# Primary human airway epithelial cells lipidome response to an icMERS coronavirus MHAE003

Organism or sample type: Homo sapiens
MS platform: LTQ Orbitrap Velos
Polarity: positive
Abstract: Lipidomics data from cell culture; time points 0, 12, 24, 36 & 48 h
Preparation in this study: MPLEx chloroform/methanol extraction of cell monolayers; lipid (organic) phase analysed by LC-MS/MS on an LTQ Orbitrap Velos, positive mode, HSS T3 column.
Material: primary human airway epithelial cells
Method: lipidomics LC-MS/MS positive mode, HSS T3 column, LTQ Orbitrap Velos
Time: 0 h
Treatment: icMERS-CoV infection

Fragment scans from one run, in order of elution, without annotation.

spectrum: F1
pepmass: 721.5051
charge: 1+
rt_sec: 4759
mz_array: [184.1416,595.5775,597.7472,636.4637,661.7961,663.8796,703.0112,703.8485,704.8549,712.8796]
intensity_array: [566,425,334,184,214,190,415,1000,422,206]

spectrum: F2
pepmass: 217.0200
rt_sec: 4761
mz_array: [102.0798,129.0531,156.0893,157.1505,158.1370,176.1897,198.1312,199.2140,200.2223]
intensity_array: [57,74,114,1000,196,55,96,352,134]

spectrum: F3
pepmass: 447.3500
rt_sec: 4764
mz_array: [95.0856,149.0233,163.9449,168.9913,191.9685,207.8104,235.1427,361.0259,436.5024,438.5113]
intensity_array: [77,1000,59,69,69,68,131,206,65,60]

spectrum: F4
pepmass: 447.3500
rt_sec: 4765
mz_array: [85.1027,141.1298,289.1738,307.2712,387.1952,389.2575,429.4606,430.4020,431.2350]
intensity_array: [198,554,1000,365,62,79,208,82,389]

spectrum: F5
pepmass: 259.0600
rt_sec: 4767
mz_array: [129.1672,146.8095,185.1641,200.2262,201.2239,203.2045,217.1497,240.2847,241.2376,242.2215]
intensity_array: [264,116,1000,271,185,162,389,375,820,324]

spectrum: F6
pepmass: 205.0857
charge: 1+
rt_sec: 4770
mz_array: [84.1079,101.0795,119.8510,134.9917,149.0626,149.8715,163.1630,164.1620,170.1686,178.0174]
intensity_array: [51,49,49,170,1000,112,778,510,146,143]

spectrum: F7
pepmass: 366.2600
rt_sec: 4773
mz_array: [281.2042,292.3563,306.2876,307.2365,309.3861,321.2774,322.1913,324.3293,348.4099,349.2884]
intensity_array: [75,76,487,166,109,162,66,196,1000,532]

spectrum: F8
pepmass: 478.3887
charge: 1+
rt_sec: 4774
mz_array: [391.3065,393.2565,394.3465,418.4783,419.3543,420.4469,433.2777,442.7308,459.7417,461.4663]
intensity_array: [156,183,163,423,287,563,301,157,424,1000]

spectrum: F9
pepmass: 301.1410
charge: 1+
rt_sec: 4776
mz_array: [129.1347,147.8945,195.1160,206.8196,240.2616,241.2968,243.2574,259.2463,283.3067,284.1029]
intensity_array: [95,85,105,87,358,448,146,206,1000,210]

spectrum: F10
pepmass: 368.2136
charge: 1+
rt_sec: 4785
mz_array: [132.1574,308.1911,310.2786,350.3854,351.3703]
intensity_array: [1000,55,53,193,108]

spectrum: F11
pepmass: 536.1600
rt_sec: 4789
mz_array: [149.0449,167.0554,281.0511,299.0618,344.9764,359.0286,415.0365,417.8573,476.8701,503.1075]
intensity_array: [353,133,538,1000,105,144,570,119,282,119]

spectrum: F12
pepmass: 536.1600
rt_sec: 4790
mz_array: [281.1555,476.3160,503.2511,517.7274,519.2378]
intensity_array: [208,51,372,62,1000]

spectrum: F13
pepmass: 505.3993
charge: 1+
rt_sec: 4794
mz_array: [283.2424,420.2163,421.1710,443.5442,445.4779,447.3761,463.5302,469.7220,486.6514,488.5738]
intensity_array: [359,665,282,322,893,1000,309,302,240,992]

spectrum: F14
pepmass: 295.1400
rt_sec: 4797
mz_array: [141.1086,194.1223,197.2411,198.2137,207.2497,237.2023,239.2545,253.3195,260.9810,276.7398]
intensity_array: [325,147,199,160,173,1000,623,543,221,209]

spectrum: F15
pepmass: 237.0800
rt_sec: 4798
mz_array: [116.9680,195.0360,237.0829]
intensity_array: [365,1000,117]

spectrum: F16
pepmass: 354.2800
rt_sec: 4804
mz_array: [103.1274,175.1520,175.8151]
intensity_array: [1000,526,63]

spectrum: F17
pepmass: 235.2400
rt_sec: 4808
mz_array: [132.8935,134.1192,139.1622,165.1513,175.2030,176.2211,192.2163,193.1625,217.2654,218.1992]
intensity_array: [45,51,47,97,410,125,137,849,1000,351]

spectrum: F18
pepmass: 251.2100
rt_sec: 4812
mz_array: [124.1669,134.1689,137.1794,139.1832,152.1074,175.0559,179.2205,180.1547,192.0867,234.2935]
intensity_array: [757,385,175,542,180,194,913,313,152,1000]

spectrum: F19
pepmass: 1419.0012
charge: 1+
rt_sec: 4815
mz_array: [641.6736,825.7346,843.8181,1166.0321,1334.0551,1358.7037,1360.9752,1373.8201,1383.2059,1400.8892]
intensity_array: [573,927,952,750,1000,627,721,705,959,602]

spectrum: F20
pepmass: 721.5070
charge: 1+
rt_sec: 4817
mz_array: [184.1473,595.5114,661.0375,661.8123,662.9344,677.7025,686.7800,703.1011,703.8208,704.7314]
intensity_array: [384,299,212,143,183,210,122,505,1000,377]

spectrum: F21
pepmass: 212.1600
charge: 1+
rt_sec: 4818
mz_array: [112.1543,113.1119,124.1339,152.0249,166.2157,167.9255,194.2273,195.1738]
intensity_array: [60,161,62,525,62,83,1000,433]

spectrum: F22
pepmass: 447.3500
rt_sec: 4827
mz_array: [85.1029,141.1369,149.0736,235.2758,289.1827,307.3339,387.4675,429.4784,430.4915,431.2836]
intensity_array: [310,852,93,109,1000,443,123,316,176,484]

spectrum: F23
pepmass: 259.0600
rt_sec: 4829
mz_array: [129.0968,158.1302,162.1147,185.1102,200.2251,201.2330,215.1335,217.1837,229.1928,231.1985]
intensity_array: [72,80,1000,805,283,231,156,272,332,167]

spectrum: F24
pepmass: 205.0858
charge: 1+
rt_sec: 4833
mz_array: [104.1430,105.1143,131.1512,149.1724,163.1425,164.1819,187.2191,193.0386]
intensity_array: [173,162,75,938,1000,99,110,51]

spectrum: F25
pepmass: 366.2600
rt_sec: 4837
mz_array: [239.2727,281.2703,306.2419,307.3067,309.3434,324.3082,330.3965,348.2978,349.3159,350.2215]
intensity_array: [113,56,347,80,86,97,112,1000,522,78]

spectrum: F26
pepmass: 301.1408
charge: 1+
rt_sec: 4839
mz_array: [135.8917,163.0854,197.1761,213.2216,229.2247,242.2585,247.8150,269.2372,282.2779,283.3024]
intensity_array: [80,77,79,97,112,104,93,126,109,1000]

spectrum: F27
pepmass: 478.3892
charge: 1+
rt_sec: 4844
mz_array: [102.1274,167.9943,263.9006,281.9123,304.9045,322.9144,359.8451,360.8386,418.8549,419.8523]
intensity_array: [62,47,115,66,153,356,44,397,170,1000]

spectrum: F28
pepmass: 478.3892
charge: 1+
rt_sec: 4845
mz_array: [393.4647,415.0451,419.4310,420.4928,421.5065,437.3316,443.4937,460.5612,461.5062,462.4424]
intensity_array: [220,175,118,220,165,102,87,1000,601,81]

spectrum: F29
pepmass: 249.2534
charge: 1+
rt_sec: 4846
mz_array: [118.1889,132.1639,132.7982]
intensity_array: [344,1000,118]

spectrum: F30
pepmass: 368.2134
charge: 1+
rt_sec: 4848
mz_array: [132.1335,132.8755]
intensity_array: [1000,49]

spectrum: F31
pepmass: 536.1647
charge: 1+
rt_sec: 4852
mz_array: [149.0449,167.0555,221.0844,281.0512,299.0618,344.9765,359.0284,415.0365,417.8571,476.8702]
intensity_array: [461,174,97,513,1000,194,148,427,294,312]

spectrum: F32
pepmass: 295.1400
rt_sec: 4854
mz_array: [123.1021,125.1486,138.0099,139.0950,140.1568,179.1656,207.2129,237.2705,239.1511,276.7450]
intensity_array: [170,230,460,220,1000,416,189,905,745,229]

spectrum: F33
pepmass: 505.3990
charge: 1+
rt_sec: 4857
mz_array: [343.4065,417.4250,421.2992,445.3792,446.4083,447.4911,463.4087,487.5079,488.3279,497.0397]
intensity_array: [71,87,94,111,80,333,95,1000,197,190]

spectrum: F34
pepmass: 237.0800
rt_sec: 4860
mz_array: [116.9679,195.0359,237.0828]
intensity_array: [358,1000,115]

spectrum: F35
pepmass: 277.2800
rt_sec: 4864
mz_array: [132.8723,193.1758,203.2556,217.2428,219.2783,220.2503,221.2470,241.2666,249.2613,261.2138]
intensity_array: [662,234,350,1000,435,724,435,357,453,261]

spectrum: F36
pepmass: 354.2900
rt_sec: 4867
mz_array: [103.1181,175.1803,337.4063]
intensity_array: [1000,590,350]

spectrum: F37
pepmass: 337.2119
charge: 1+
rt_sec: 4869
mz_array: [124.0703,181.1514,213.0248,227.1511,253.2722,277.2870,293.2199,301.3490,309.7250,320.3425]
intensity_array: [81,105,123,97,114,805,95,504,88,1000]

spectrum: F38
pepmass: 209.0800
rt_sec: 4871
mz_array: [135.1118,149.0871,151.1360,152.1461,153.1510,167.0987,189.9484,191.1189,192.1505]
intensity_array: [44,795,88,169,42,360,40,1000,88]

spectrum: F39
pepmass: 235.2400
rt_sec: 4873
mz_array: [98.0981,112.9907,119.1029,136.1483,138.1593,179.1917,193.1369,193.9703,217.2400,218.2230]
intensity_array: [90,58,72,216,1000,128,739,63,935,372]

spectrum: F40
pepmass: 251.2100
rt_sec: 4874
mz_array: [98.0004,108.0822,119.0158,132.1465,134.0870,154.8833,175.0160,180.2172,181.1586,191.1535]
intensity_array: [258,117,103,207,208,370,317,523,116,1000]

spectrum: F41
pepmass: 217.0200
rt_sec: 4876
mz_array: [111.1023,114.9737,130.0313,133.0813,155.0745,158.1646,176.1085,183.2055,199.1567]
intensity_array: [136,137,74,45,105,601,334,88,1000]

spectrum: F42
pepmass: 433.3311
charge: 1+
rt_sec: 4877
mz_array: [321.0950,323.2116,325.1363,335.3521,349.0777,350.1670,374.3878,375.3545,376.2874,417.4170]
intensity_array: [365,698,160,265,362,241,320,209,761,1000]

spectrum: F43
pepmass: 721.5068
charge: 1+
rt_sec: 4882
mz_array: [184.1710,595.6934,597.6970,636.2612,637.3258,661.3770,662.8225,702.9843,703.8727,704.8370]
intensity_array: [445,903,341,372,310,701,398,759,1000,798]

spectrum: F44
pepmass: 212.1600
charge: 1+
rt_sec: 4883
mz_array: [84.0879,95.8728,114.8403,126.1476,126.8712,128.8651,140.1481,149.8969,155.9533,204.1470]
intensity_array: [54,57,45,604,59,96,1000,49,171,56]

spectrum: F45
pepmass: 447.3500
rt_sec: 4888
mz_array: [141.1318,149.0933,235.2198,289.2413,307.3008,387.3259,389.4238,429.4294,430.4112,431.2668]
intensity_array: [750,77,88,1000,350,92,66,361,125,406]

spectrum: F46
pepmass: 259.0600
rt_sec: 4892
mz_array: [159.1476,162.1892,163.0137,185.2307,199.2207,213.2105,215.1594,216.1486,217.1919,229.2901]
intensity_array: [83,1000,79,815,707,124,147,112,271,219]

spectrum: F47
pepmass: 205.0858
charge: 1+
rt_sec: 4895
mz_array: [113.1001,142.1898,146.1792,149.1772,160.1489,161.9814,163.1470,163.9782,187.1837,188.1646]
intensity_array: [72,83,99,1000,121,98,710,166,49,305]

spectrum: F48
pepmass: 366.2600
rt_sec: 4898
mz_array: [154.1702,164.1398,282.2327,305.3817,306.3023,307.2849,309.3596,330.3998,331.6857,349.4289]
intensity_array: [485,159,224,225,487,286,356,189,438,1000]

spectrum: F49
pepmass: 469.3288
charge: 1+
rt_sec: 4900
mz_array: [283.3488,329.3392,367.1465,384.3157,385.2578,409.4979,433.5291,434.3694,452.4972,461.2141]
intensity_array: [99,343,131,121,302,537,106,112,1000,281]

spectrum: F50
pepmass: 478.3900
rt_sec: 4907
mz_array: [371.3745,393.3778,401.4708,418.2033,419.3465,433.4969,436.5262,443.2280,459.6641,461.4875]
intensity_array: [126,350,122,390,243,239,130,312,207,1000]

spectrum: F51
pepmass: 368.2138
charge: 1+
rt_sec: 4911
mz_array: [111.1380,133.0147,252.2423,283.3190,308.2556,311.3056,322.7433,349.4126,350.4343,351.4067]
intensity_array: [70,145,80,117,306,105,154,259,1000,442]

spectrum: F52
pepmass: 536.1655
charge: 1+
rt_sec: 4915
mz_array: [149.0447,167.0553,223.0633,281.0509,299.0614,344.9760,359.0279,415.0359,417.8567,476.8697]
intensity_array: [448,164,91,534,1000,195,159,431,221,233]

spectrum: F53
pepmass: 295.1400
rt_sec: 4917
mz_array: [141.1885,179.1819,181.2220,207.1411,221.1874,235.2902,237.2598,253.2969,277.3410]
intensity_array: [120,51,356,43,55,155,221,123,1000]

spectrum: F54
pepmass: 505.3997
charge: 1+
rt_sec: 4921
mz_array: [283.3386,417.3360,420.3803,433.4704,445.4769,447.4531,448.3522,463.5342,487.5133,497.2357]
intensity_array: [109,112,166,89,247,185,100,76,1000,247]

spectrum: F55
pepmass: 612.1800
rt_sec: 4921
mz_array: [149.0450,221.0842,239.0948,285.0096,299.0618,301.0595,355.0699,356.0706,357.0673,417.0344]
intensity_array: [162,216,150,124,176,120,606,371,1000,117]

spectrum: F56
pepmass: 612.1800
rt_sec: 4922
mz_array: [283.2480,355.2263,356.1933,357.1711,358.0165,527.2359,579.3055,593.8738,594.6829,595.4753]
intensity_array: [62,668,421,1000,54,70,82,114,116,132]

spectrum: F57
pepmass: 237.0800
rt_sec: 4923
mz_array: [116.9681,134.9786,195.0362,237.0832]
intensity_array: [363,41,1000,124]

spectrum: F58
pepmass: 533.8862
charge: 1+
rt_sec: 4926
mz_array: [371.3694,449.3199,474.4314,475.3748,489.6860,491.0654,498.5801,515.6207,516.5933,517.4924]
intensity_array: [122,213,190,258,166,115,109,1000,817,292]

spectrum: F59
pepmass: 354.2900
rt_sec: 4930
mz_array: [103.1290,175.1400,337.3688]
intensity_array: [1000,598,308]

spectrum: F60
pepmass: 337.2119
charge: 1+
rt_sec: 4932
mz_array: [135.1718,221.2514,243.1298,249.2932,252.8276,253.8818,274.2989,279.3016,295.3531,308.0275]
intensity_array: [197,332,122,326,441,450,132,1000,370,206]

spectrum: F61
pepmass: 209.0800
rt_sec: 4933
mz_array: [149.1742,151.1680,152.1679,167.1132,167.9806,191.1573]
intensity_array: [681,66,249,375,72,1000]

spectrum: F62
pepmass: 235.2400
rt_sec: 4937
mz_array: [134.9919,151.9145,162.9945,178.1842,180.1817,193.1626]
intensity_array: [83,169,62,1000,74,834]

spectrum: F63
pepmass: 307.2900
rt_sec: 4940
mz_array: [138.1765,139.1235,167.2180,178.1841,179.0237,192.2370,210.2577,234.9270,247.3062,265.3221]
intensity_array: [1000,106,140,634,107,173,230,260,367,201]

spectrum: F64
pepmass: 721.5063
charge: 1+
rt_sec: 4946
mz_array: [184.0977,595.5020,597.6542,636.2733,637.3760,663.6805,664.7432,702.8761,703.8495,704.7625]
intensity_array: [446,492,173,235,162,200,124,300,1000,321]

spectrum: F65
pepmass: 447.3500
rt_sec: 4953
mz_array: [114.0953,149.0231,168.9914,235.1422,242.2231,285.0605,343.0131,359.3141,361.0257,366.8515]
intensity_array: [57,1000,81,122,59,62,86,65,167,62]

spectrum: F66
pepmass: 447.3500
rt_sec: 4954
mz_array: [141.1862,149.1458,289.2268,307.3566,387.3751,389.4133,411.4867,429.4764,430.4174,431.2226]
intensity_array: [685,65,1000,370,79,57,55,238,89,341]

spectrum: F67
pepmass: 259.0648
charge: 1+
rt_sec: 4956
mz_array: [129.1167,162.1785,185.1783,200.2255,201.1799,216.0646,217.1927,229.1906,230.1678,242.2544]
intensity_array: [102,1000,879,204,95,83,414,135,178,277]

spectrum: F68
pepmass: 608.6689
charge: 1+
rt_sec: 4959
mz_array: [552.4413,590.8765,591.8663]
intensity_array: [62,1000,451]

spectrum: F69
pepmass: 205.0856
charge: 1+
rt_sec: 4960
mz_array: [121.1004,125.1459,145.0667,147.1851,148.0485,149.1054,163.0994,164.0936,187.2179]
intensity_array: [62,68,84,99,90,1000,699,90,215]

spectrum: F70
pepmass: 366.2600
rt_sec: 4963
mz_array: [154.1017,306.2805,307.1587,308.1578,309.3180,320.3209,324.2820,330.2794,348.3594,349.3817]
intensity_array: [234,262,135,185,109,129,174,110,1000,302]

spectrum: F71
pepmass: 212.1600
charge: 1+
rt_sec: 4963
mz_array: [126.1323,140.1546,140.9893,152.1654,154.1963,177.2028,184.8632]
intensity_array: [544,569,43,592,1000,43,70]

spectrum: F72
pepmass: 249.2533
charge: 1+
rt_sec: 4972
mz_array: [118.1965,132.1341,132.7834]
intensity_array: [322,1000,102]

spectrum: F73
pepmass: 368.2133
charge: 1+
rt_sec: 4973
mz_array: [132.1157,308.2504,309.1549,350.4260,351.4100]
intensity_array: [1000,44,42,147,68]

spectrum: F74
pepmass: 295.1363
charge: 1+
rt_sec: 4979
mz_array: [120.9748,151.1906,168.0482,197.1920,274.3311]
intensity_array: [447,317,290,1000,442]

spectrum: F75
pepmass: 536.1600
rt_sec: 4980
mz_array: [149.0448,167.0553,223.0635,281.0509,299.0616,344.9762,359.0283,415.0361,417.8566,476.8698]
intensity_array: [401,141,98,549,1000,109,172,528,169,381]

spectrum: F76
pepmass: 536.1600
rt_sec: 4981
mz_array: [281.1321,503.2108,517.6147,519.2029]
intensity_array: [198,314,42,1000]

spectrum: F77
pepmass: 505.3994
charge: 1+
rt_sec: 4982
mz_array: [283.2688,343.1109,417.4788,445.3976,447.3927,463.4546,469.6574,487.5744,488.4836,497.2377]
intensity_array: [116,85,93,180,236,94,84,1000,274,240]

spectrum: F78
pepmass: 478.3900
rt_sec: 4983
mz_array: [107.9675,109.1011,167.9930,263.9007,281.9112,304.9039,322.9147,360.8387,418.8554,419.8524]
intensity_array: [52,57,73,167,87,184,402,606,144,1000]

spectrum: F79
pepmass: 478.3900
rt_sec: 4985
mz_array: [393.4743,394.3757,418.4610,419.4470,420.4165,433.4640,437.3435,459.6974,460.5112,461.4700]
intensity_array: [192,129,201,153,293,189,147,282,1000,715]

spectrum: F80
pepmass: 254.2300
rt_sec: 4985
mz_array: [152.1614,153.1026,156.1529,181.2238,182.2166,194.2242,196.2418,212.1783,235.2866,237.2773]
intensity_array: [173,83,86,314,264,209,1000,114,477,432]

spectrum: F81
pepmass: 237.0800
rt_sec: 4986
mz_array: [116.9680,195.0360,237.0829]
intensity_array: [351,1000,117]

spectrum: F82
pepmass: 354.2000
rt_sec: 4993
mz_array: [175.1675,175.7994]
intensity_array: [1000,99]

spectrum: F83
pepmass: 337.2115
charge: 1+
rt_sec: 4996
mz_array: [179.1174,260.9630,263.2437,277.2652,278.2282,279.3263,280.3476,291.3281,294.3354,319.3929]
intensity_array: [131,74,59,264,75,221,157,92,71,1000]

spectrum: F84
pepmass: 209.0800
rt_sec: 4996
mz_array: [149.0411,149.9587,151.1598,152.1212,166.2089,167.1043,191.1507]
intensity_array: [563,75,91,206,40,418,1000]

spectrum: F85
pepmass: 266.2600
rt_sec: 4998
mz_array: [113.1400,140.1674,152.1980,166.2122,167.2065,167.9438,169.2101,181.1240,206.2065,209.2417]
intensity_array: [109,177,267,825,1000,110,128,76,163,914]

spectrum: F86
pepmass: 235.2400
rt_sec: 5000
mz_array: [132.1359,136.1540,138.1799,153.1975,175.1857,176.1356,178.2025,193.0344,217.2263,218.1924]
intensity_array: [497,233,990,380,360,156,989,1000,690,319]

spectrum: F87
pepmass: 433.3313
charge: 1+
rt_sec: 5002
mz_array: [127.1502,276.2204,321.1520,323.1658,325.0357,335.3151,349.1112,376.4179,399.3947,417.4345]
intensity_array: [187,228,303,987,224,263,413,524,236,1000]

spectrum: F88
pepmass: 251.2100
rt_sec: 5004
mz_array: [124.1563,139.1740,154.1970,180.2180,191.1914,193.1867,194.2215,209.1926,233.2819,234.2701]
intensity_array: [130,137,1000,105,145,88,260,79,414,215]

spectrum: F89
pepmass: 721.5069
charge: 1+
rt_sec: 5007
mz_array: [184.2076,580.8081,595.7074,597.7670,636.2715,661.5225,662.4043,703.1305,703.9220,704.8890]
intensity_array: [694,271,479,277,374,716,302,462,1000,414]

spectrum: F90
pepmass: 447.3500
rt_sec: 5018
mz_array: [85.1027,141.1300,149.1035,235.2966,289.1883,289.8847,307.2544,389.3579,429.4532,431.1253]
intensity_array: [168,678,58,91,1000,68,381,48,306,446]

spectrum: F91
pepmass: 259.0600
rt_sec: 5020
mz_array: [127.1667,131.0994,156.8961,170.9825,177.0395,185.2370,200.2034,201.2443,203.2278,217.2292]
intensity_array: [105,126,328,105,105,1000,474,148,217,352]

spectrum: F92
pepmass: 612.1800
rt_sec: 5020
mz_array: [149.0449,221.0840,239.0943,285.0094,287.0067,299.0612,355.0696,356.0699,357.0674,417.0348]
intensity_array: [147,208,130,124,96,138,627,386,1000,135]

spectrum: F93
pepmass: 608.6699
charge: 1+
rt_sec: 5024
mz_array: [552.5182,590.8866,591.8862]
intensity_array: [48,1000,310]

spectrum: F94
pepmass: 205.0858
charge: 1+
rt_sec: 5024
mz_array: [64.0597,121.1221,123.1638,146.1779,149.0508,160.9453,163.1135,164.0413,169.1663]
intensity_array: [51,53,107,67,1000,163,648,321,259]

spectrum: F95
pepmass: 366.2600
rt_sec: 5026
mz_array: [154.1832,296.2607,306.3435,307.3364,309.3098,310.3011,324.2567,330.2549,348.3821,349.3248]
intensity_array: [312,144,483,161,180,85,92,138,1000,429]

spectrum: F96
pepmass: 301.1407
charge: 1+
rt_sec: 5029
mz_array: [140.0208,170.1929,179.1801,195.2492,214.2323,243.2017,259.2897,266.1981,282.3336,283.3523]
intensity_array: [117,118,164,113,181,112,156,279,259,1000]

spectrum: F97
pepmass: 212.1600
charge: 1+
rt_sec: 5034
mz_array: [97.8677,107.9724,110.1435,138.1434,140.8732,142.1648,153.1781,154.1790,155.8962]
intensity_array: [45,87,68,83,94,45,765,1000,223]

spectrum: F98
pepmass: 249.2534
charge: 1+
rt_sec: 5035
mz_array: [118.2414,132.1555,132.7713]
intensity_array: [331,1000,140]

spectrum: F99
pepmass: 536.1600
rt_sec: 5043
mz_array: [149.0448,167.0553,223.0634,281.0509,299.0615,344.9758,359.0281,415.0361,417.8568,476.8698]
intensity_array: [418,147,97,563,1000,137,167,518,193,349]

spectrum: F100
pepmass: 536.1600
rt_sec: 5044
mz_array: [281.1049,503.2045,517.5834,519.2222,519.8871]
intensity_array: [231,361,47,1000,43]
